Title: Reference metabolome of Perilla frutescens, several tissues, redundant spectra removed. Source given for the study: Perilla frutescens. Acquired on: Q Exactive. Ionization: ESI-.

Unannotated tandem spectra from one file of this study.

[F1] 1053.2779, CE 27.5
mz = [117.035, 119.050, 143.050, 145.030, 163.040, 164.043, 187.040, 482.146]
ab = [9.4, 50.6, 18.1, 24.0, 100.0, 3.4, 24.4, 23.1]

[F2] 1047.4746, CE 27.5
mz = [471.348, 472.351]
ab = [100.0, 11.8]

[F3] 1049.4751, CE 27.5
mz = [123.045, 133.030, 151.040, 161.024, 162.028, 313.072, 314.075, 487.343, 488.347, 529.353]
ab = [3.3, 33.7, 4.0, 100.0, 3.7, 44.8, 3.4, 28.0, 3.4, 3.6]

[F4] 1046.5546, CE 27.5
mz = [116.929, 133.030, 239.957, 411.942, 497.080, 555.286]
ab = [100.0, 36.8, 31.2, 29.3, 28.7, 31.9]

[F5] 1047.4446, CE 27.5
mz = [72.993, 161.025, 209.118, 283.134, 301.144, 315.160, 327.160, 853.386, 854.389, 885.412]
ab = [30.6, 8.0, 10.2, 19.0, 9.1, 11.9, 9.7, 100.0, 15.3, 44.2]

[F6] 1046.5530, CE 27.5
mz = [94.685, 108.228, 137.433, 207.646, 389.529, 471.343, 550.095]
ab = [68.3, 75.6, 72.6, 71.7, 73.2, 100.0, 79.9]

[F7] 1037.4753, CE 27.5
mz = [72.993, 137.024, 178.027, 255.103, 273.113, 277.217, 287.129, 299.129, 875.443, 876.446]
ab = [23.8, 4.2, 4.7, 10.0, 4.4, 5.7, 4.3, 4.8, 100.0, 16.7]

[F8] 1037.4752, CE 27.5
mz = [72.993, 133.030, 137.024, 178.027, 283.134, 301.145, 315.160, 327.160, 875.443, 876.446]
ab = [23.1, 3.9, 3.9, 4.3, 11.6, 6.4, 7.4, 6.5, 100.0, 16.8]

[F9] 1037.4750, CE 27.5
mz = [72.993, 116.929, 133.030, 161.025, 257.155, 287.165, 299.165, 315.160, 875.443, 876.447]
ab = [20.1, 7.7, 7.3, 7.1, 8.1, 17.3, 8.8, 5.8, 100.0, 15.5]

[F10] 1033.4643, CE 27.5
mz = [123.045, 148.053, 163.077, 445.296, 459.275, 477.286, 499.307, 517.317, 577.338, 578.341]
ab = [9.1, 100.0, 89.5, 17.0, 7.6, 6.4, 5.3, 26.4, 81.0, 10.4]

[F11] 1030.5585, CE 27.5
mz = [116.928, 217.983, 223.945, 293.212, 294.215, 295.218, 323.656, 614.188, 618.773]
ab = [37.4, 35.6, 29.3, 100.0, 65.0, 41.7, 29.9, 34.5, 31.3]

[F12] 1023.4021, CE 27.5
mz = [109.029, 133.030, 135.045, 161.024, 179.035, 267.066, 283.061, 311.056, 491.098, 531.296]
ab = [4.2, 6.9, 91.8, 18.4, 100.0, 32.8, 5.2, 49.5, 15.5, 4.6]
